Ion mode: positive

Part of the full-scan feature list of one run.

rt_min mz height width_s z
17.13 625.597 3.8e1 4 -
17.13 559.444 2.7e1 6 -
17.13 186.143 2.2e1 4 -
17.13 517.395 1.8e1 3 -
17.13 491.395 1.5e1 5 -
17.14 590.517 6.9e1 5 -
17.14 684.156 6.0e1 5 -
17.14 660.596 5.3e1 6 -
17.14 672.588 4.9e1 6 -
17.14 622.396 4.1e1 5 -
17.14 894.423 3.4e1 8 -
17.14 698.162 3.0e1 8 -
17.14 928.506 2.7e1 3 -
17.14 921.343 1.8e1 4 -
17.15 624.586 6.8e1 8 -
17.15 630.545 5.8e1 7 -
17.15 589.502 3.5e1 10 -
17.15 689.107 2.7e1 7 -
17.15 859.533 2.7e1 5 -
17.15 482.429 2.5e1 8 -
17.15 304.966 2.4e1 5 -
17.16 670.586 3.7e1 4 -
17.16 531.374 3.7e1 4 -
17.16 587.491 2.9e1 5 -
17.16 740.634 2.2e1 5 -
17.16 543.412 2.1e1 5 -
17.16 149.936 1.5e1 4 -
17.17 676.621 6.2e1 6 1
17.17 674.606 5.6e1 11 -
17.17 859.547 3.1e1 4 -
17.17 401.924 2.4e1 9 -
17.17 619.555 4.6e1 4 -
17.17 601.511 3.5e1 5 -
17.17 603.518 3.4e1 4 -
17.17 700.618 3.4e1 6 -
17.17 682.567 2.1e1 4 -
17.18 568.530 6.8e1 3 -
17.18 664.616 6.4e1 6 -
17.18 672.577 5.3e1 3 -
17.18 567.529 5.1e1 6 -
17.18 577.506 5.0e1 5 -
17.18 586.490 3.9e1 17 -
17.18 229.137 3.6e1 6 -
17.18 569.548 3.6e1 5 -
17.18 182.190 3.1e1 11 -
17.18 698.610 3.1e1 8 -
17.18 555.537 2.6e1 3 -
17.18 521.457 2.2e1 4 -
17.18 506.424 2.1e1 5 -
17.19 576.508 7.3e1 13 -
17.19 652.629 6.3e1 11 -
17.19 644.568 5.6e1 10 1
17.19 686.603 5.0e1 10 -
17.19 635.588 4.7e1 3 -
17.19 681.644 3.1e1 5 -
17.19 535.460 2.8e1 5 -
17.19 509.452 2.0e1 6 -
17.20 573.474 3.1e1 14 -
17.20 670.572 3.1e1 4 -
17.20 722.671 1.8e1 3 -
17.20 186.143 1.8e1 5 -
17.20 326.860 1.7e1 6 -
17.20 275.161 1.5e1 6 -
17.21 562.493 6.3e1 14 -
17.21 588.510 6.0e1 6 -
17.21 632.557 5.9e1 5 -
17.21 551.493 4.6e1 8 -
17.21 487.329 3.8e1 4 -
17.21 659.580 3.1e1 8 -
17.21 684.593 3.1e1 3 -
17.21 492.421 2.3e1 6 -
17.21 103.962 1.8e1 15 -
17.22 413.248 6.0e1 9 -
17.22 102.132 3.2e1 28 -
17.22 718.675 3.1e1 4 -
17.22 712.624 2.9e1 5 -
17.22 627.509 2.4e1 6 -
17.22 427.277 1.7e1 3 -
17.22 147.933 1.4e1 11 -
17.23 443.310 5.3e1 5 -
17.23 129.992 4.4e1 20 -
17.23 649.611 3.9e1 10 -
17.23 615.511 3.8e1 5 -
17.23 568.542 6.3e1 5 -
17.23 611.593 4.6e1 6 -
17.23 637.597 4.5e1 8 -
17.23 686.595 4.1e1 5 -
17.23 563.485 3.9e1 8 -
17.23 583.566 3.4e1 5 -
17.23 399.300 3.1e1 5 -
17.23 626.506 2.8e1 4 -
17.23 730.659 2.6e1 5 -
17.23 217.103 2.1e1 5 -
17.23 570.433 2.0e1 5 -
17.23 497.454 1.7e1 3 -
17.23 583.448 1.7e1 4 -
17.24 621.574 4.9e1 6 -
17.24 656.560 4.4e1 4 1
17.24 612.583 4.1e1 10 -
17.24 567.529 4.1e1 2 -
17.24 645.574 3.1e1 9 -
17.24 498.874 2.9e1 3 -
17.25 688.616 5.6e1 7 -
17.25 593.538 5.1e1 18 -
17.25 548.475 5.0e1 12 -
17.25 522.462 4.5e1 7 -
17.25 661.588 3.7e1 7 -
17.25 679.645 3.1e1 2 -
17.25 304.962 2.8e1 6 -
17.26 554.527 7.4e1 16 -
17.26 690.630 5.4e1 9 1
17.26 625.594 3.4e1 7 -
17.26 710.612 2.5e1 6 -
17.26 734.702 2.5e1 6 -
17.27 596.561 7.3e1 4 -
17.27 562.496 6.0e1 10 -
17.27 215.120 3.3e1 5 -
17.27 689.628 3.0e1 7 -
17.27 527.512 2.1e1 5 -
17.27 197.974 1.7e1 4 -
17.27 827.327 1.4e1 4 -
17.28 596.572 7.4e1 11 -
17.28 628.531 5.0e1 13 -
17.28 702.636 4.7e1 7 -
17.28 672.583 4.6e1 4 -
17.28 706.665 4.2e1 6 -
17.28 570.549 3.6e1 4 -
17.28 535.462 2.7e1 4 -
17.28 544.452 2.6e1 11 -
17.28 643.545 2.4e1 5 -
17.28 506.441 2.1e1 4 -
17.28 671.584 1.9e1 5 -
17.28 616.525 5.9e1 5 -
17.28 536.484 5.5e1 23 -
17.28 675.597 4.2e1 5 -
17.28 510.467 4.2e1 6 -
17.28 532.459 2.6e1 7 -
17.29 607.554 5.7e1 16 -
17.29 581.533 4.7e1 5 -
17.29 651.600 3.9e1 5 -
17.29 597.566 3.5e1 4 -
17.29 587.485 2.8e1 5 -
17.29 485.324 1.5e1 5 -
17.30 537.881 2.9e1 6 -
17.30 359.224 1.6e1 5 -
17.30 756.702 1.4e1 4 -
17.30 532.338 1.3e1 4 -
17.31 158.966 6.5e1 21 -
17.31 676.629 5.6e1 4 -
17.31 601.508 3.5e1 5 -
17.31 684.602 2.8e1 5 -
17.31 494.432 2.2e1 6 -
17.31 657.560 2.1e1 2 -
17.31 569.813 1.9e1 4 -
17.31 741.823 1.6e1 5 -
17.32 568.535 6.4e1 6 -
17.32 614.510 4.9e1 4 -
17.32 600.505 4.3e1 6 -
17.32 534.461 4.2e1 8 -
17.32 687.606 2.8e1 5 -
17.32 730.657 2.6e1 9 -
17.32 748.691 1.4e1 3 -
17.33 698.609 3.9e1 8 -
17.34 550.494 7.0e1 20 -
17.34 635.577 4.8e1 4 -
17.34 637.596 4.4e1 3 -
17.34 589.507 3.9e1 4 -
17.34 215.120 3.2e1 6 -
17.34 506.434 2.8e1 4 -
17.34 560.476 4.4e1 15 -
17.34 681.647 2.3e1 6 -
17.34 517.415 2.3e1 2 -
17.34 556.555 2.3e1 4 -
17.34 612.465 2.0e1 6 -
17.34 740.626 1.8e1 4 -
17.35 664.622 7.5e1 19 -
17.35 652.613 6.4e1 16 -
17.35 430.895 6.3e1 19 -
17.35 602.518 6.3e1 13 -
17.35 660.598 6.3e1 8 -
17.35 633.562 5.1e1 10 -
17.35 520.442 3.5e1 14 -
17.35 102.095 2.5e1 24 -
17.35 712.606 2.0e1 6 -
17.36 678.622 5.9e1 6 -
17.36 623.591 5.3e1 7 -
17.36 551.500 4.9e1 8 -
17.36 704.649 4.4e1 12 -
17.36 433.302 2.1e1 9 -
17.36 466.404 1.7e1 5 -
17.36 393.286 1.6e1 3 -
17.37 540.503 5.2e1 5 -
17.37 623.403 5.1e1 11 -
17.37 621.567 4.7e1 11 -
17.37 526.485 4.4e1 5 -
17.37 507.433 2.6e1 3 -
17.37 573.463 2.4e1 5 -
17.37 693.641 2.4e1 5 -
17.37 605.856 1.9e1 6 -
17.37 634.851 1.8e1 4 -
17.37 699.604 1.8e1 4 -
17.38 676.614 7.2e1 9 -
17.38 631.545 4.4e1 7 -
17.38 508.450 3.7e1 3 -
17.38 569.542 3.5e1 13 -
17.38 570.553 3.1e1 10 -
17.39 642.549 4.3e1 7 -
17.39 587.479 3.5e1 10 -
17.39 504.419 2.0e1 4 -
17.39 482.437 1.9e1 3 -
17.39 630.550 6.2e1 15 -
17.39 588.504 6.0e1 12 -
17.39 672.587 5.5e1 2 -
17.39 551.484 4.5e1 6 -
17.39 581.543 4.3e1 6 -
17.39 549.487 3.4e1 8 -
17.40 666.639 5.2e1 9 -
17.40 455.292 4.4e1 4 -
17.40 512.491 3.2e1 7 -
17.41 662.602 6.4e1 4 1
17.41 959.485 5.4e1 4 -
17.41 498.471 2.9e1 15 -
17.42 590.531 7.5e1 10 -
17.42 644.562 5.5e1 6 -
17.42 579.510 5.4e1 5 -
17.42 607.558 4.9e1 8 -
17.42 539.502 3.9e1 10 -
17.42 496.453 3.4e1 10 -
17.42 545.445 2.8e1 10 -
17.43 632.570 7.5e1 3 -
17.43 644.546 6.8e1 9 -
17.43 591.528 5.7e1 6 -
17.43 933.424 5.2e1 3 1
17.43 690.640 4.5e1 6 -
17.43 716.638 4.4e1 12 1
17.43 619.551 4.2e1 6 -
17.43 563.487 4.1e1 4 -
17.43 273.163 4.1e1 4 -
17.43 718.664 3.0e1 5 -
17.43 182.189 2.9e1 6 -
17.43 533.451 2.6e1 4 -
17.43 671.577 2.4e1 12 -
17.43 480.437 1.9e1 6 -
17.43 742.675 1.6e1 3 -
17.44 624.600 7.0e1 3 -
17.44 532.452 3.4e1 6 -
17.44 802.716 3.2e1 5 -
17.44 1069.368 2.5e1 4 -
17.44 504.429 1.8e1 3 -
17.45 805.413 5.9e1 3 -
17.45 707.345 5.3e1 4 -
17.45 548.476 5.2e1 4 -
17.45 862.525 3.9e1 3 -
17.45 665.305 3.2e1 3 -
17.45 599.477 2.4e1 3 -
17.45 484.454 2.3e1 8 -
17.45 1221.633 3.9e1 9 1
17.45 732.676 2.9e1 11 -
17.45 740.630 2.2e1 3 -
17.45 729.641 1.6e1 5 -
17.46 552.517 6.9e1 5 -
17.46 662.613 6.5e1 3 -
17.46 637.596 4.5e1 8 -
17.46 670.578 3.9e1 2 -
17.46 215.122 3.1e1 4 -
17.46 960.495 2.9e1 5 -
17.46 507.442 2.1e1 5 -
17.46 442.282 1.9e1 6 -
17.46 468.432 1.4e1 4 -
17.47 660.589 6.4e1 3 -
17.47 658.570 5.4e1 13 1
17.47 589.498 4.8e1 10 -
17.47 603.512 4.6e1 7 -
17.47 730.673 2.9e1 7 -
17.47 961.513 2.7e1 5 -
17.47 693.660 2.5e1 4 -
17.48 588.509 5.3e1 8 -
17.48 536.474 5.1e1 4 -
17.48 651.620 5.0e1 8 -
17.48 623.584 4.8e1 8 -
17.48 601.498 3.8e1 11 -
17.48 698.619 3.3e1 6 -
17.48 419.298 2.7e1 3 -
17.48 542.543 1.8e1 5 -
17.48 508.908 1.8e1 3 -
17.49 624.595 7.2e1 7 -
17.49 526.494 6.2e1 11 -
17.49 688.615 5.0e1 10 -
17.49 581.535 4.6e1 6 -
17.49 575.485 4.3e1 9 -
17.49 535.460 3.3e1 9 -
17.49 401.922 2.9e1 5 -
17.49 514.489 1.8e1 5 -
17.50 538.496 6.6e1 13 -
17.50 674.604 6.2e1 8 -
17.50 540.513 6.1e1 10 1
17.50 548.483 4.8e1 6 -
17.50 547.459 4.0e1 6 -
17.50 531.404 3.5e1 5 -
17.50 561.469 3.2e1 7 -
17.50 720.682 2.6e1 8 -
17.50 511.468 1.5e1 6 -
17.50 170.098 1.3e1 5 -
17.50 604.528 7.3e1 7 -
17.50 616.535 7.2e1 4 -
17.50 554.522 6.3e1 25 -
17.50 649.597 4.5e1 11 -
17.50 537.480 3.4e1 3 -
17.50 600.517 3.2e1 5 -
17.50 653.635 3.1e1 3 -
17.50 197.973 1.5e1 6 -
17.51 552.511 7.2e1 7 -
17.51 638.605 6.7e1 25 -
17.51 628.531 4.6e1 14 -
17.51 631.553 3.7e1 3 -
17.51 520.452 3.4e1 11 -
17.51 684.598 3.2e1 9 -
17.51 304.959 2.5e1 9 -
17.51 722.373 1.8e1 7 -
17.52 609.578 5.5e1 3 -
17.52 686.621 4.4e1 5 -
17.52 577.501 4.3e1 7 -
17.52 661.594 4.1e1 4 -
17.52 534.464 4.0e1 5 -
17.52 551.498 3.8e1 8 -
17.52 728.631 2.8e1 4 -
17.53 662.599 7.1e1 8 -
17.53 676.623 7.1e1 14 -
17.53 678.631 5.5e1 9 -
17.53 607.539 5.3e1 9 -
17.53 670.570 4.4e1 2 -
17.53 663.613 3.9e1 6 -
17.53 597.561 3.5e1 4 -
17.53 656.571 3.4e1 20 -
17.53 419.296 2.6e1 6 -
17.54 649.586 4.3e1 8 -
17.54 555.540 3.2e1 6 -
17.54 537.872 2.4e1 4 -
17.54 657.548 2.3e1 7 -
17.54 495.429 1.6e1 7 -
17.55 590.518 7.3e1 8 -
17.55 630.541 7.1e1 13 -
17.55 562.497 5.4e1 8 -
17.55 567.519 5.0e1 6 -
17.55 586.485 4.1e1 4 -
17.55 546.461 3.7e1 10 -
17.55 1022.574 3.5e1 5 -
17.55 696.622 2.3e1 5 -
17.55 627.518 2.1e1 4 -
17.55 736.711 1.6e1 5 -
17.56 660.591 6.7e1 15 -
17.56 690.636 5.6e1 5 1
17.56 652.622 5.6e1 4 -
17.56 536.483 4.5e1 7 -
17.56 519.429 2.7e1 5 -
17.56 553.505 4.1e1 6 -
17.56 700.605 4.0e1 12 -
17.56 182.188 3.5e1 7 -
17.56 598.464 2.2e1 4 -
17.56 629.533 2.2e1 4 -
17.56 359.217 1.7e1 5 -
17.57 672.594 4.7e1 12 -
17.57 229.136 4.1e1 24 -
17.57 619.559 3.9e1 6 -
17.57 544.448 2.5e1 7 -
17.57 508.897 1.5e1 5 -
17.58 622.573 7.4e1 10 -
17.58 526.498 4.4e1 7 -
17.58 631.531 4.1e1 5 -
17.58 575.495 3.6e1 10 -
17.58 720.693 2.3e1 3 -
17.58 643.551 2.0e1 10 -
17.59 549.483 2.5e1 4 -
17.59 545.432 2.1e1 6 -
17.59 715.654 1.9e1 4 -
17.60 468.432 1.4e1 6 -
17.61 105.960 4.5e1 5 -
17.61 445.098 4.1e1 3 -
17.61 688.608 3.9e1 4 -
17.61 102.134 3.6e1 8 -
17.61 523.466 2.2e1 5 -
17.61 415.203 1.6e1 5 -
17.61 611.473 2.0e1 4 -
17.61 597.465 1.5e1 4 -
17.61 359.214 1.5e1 3 -
17.62 401.918 5.0e1 11 -
17.62 129.992 4.7e1 16 -
17.62 577.502 3.9e1 5 -
17.62 522.476 3.6e1 3 -
17.62 567.529 3.6e1 4 -
17.62 215.122 2.9e1 5 -
17.62 534.470 2.8e1 5 -
17.62 571.461 2.5e1 5 -
17.62 677.639 2.3e1 3 -
17.62 535.467 2.2e1 6 -
17.63 551.501 3.1e1 3 -
17.63 1414.504 1.9e1 4 -
17.63 939.702 1.5e1 4 -
17.64 273.158 3.9e1 5 -
17.64 961.514 2.4e1 4 -
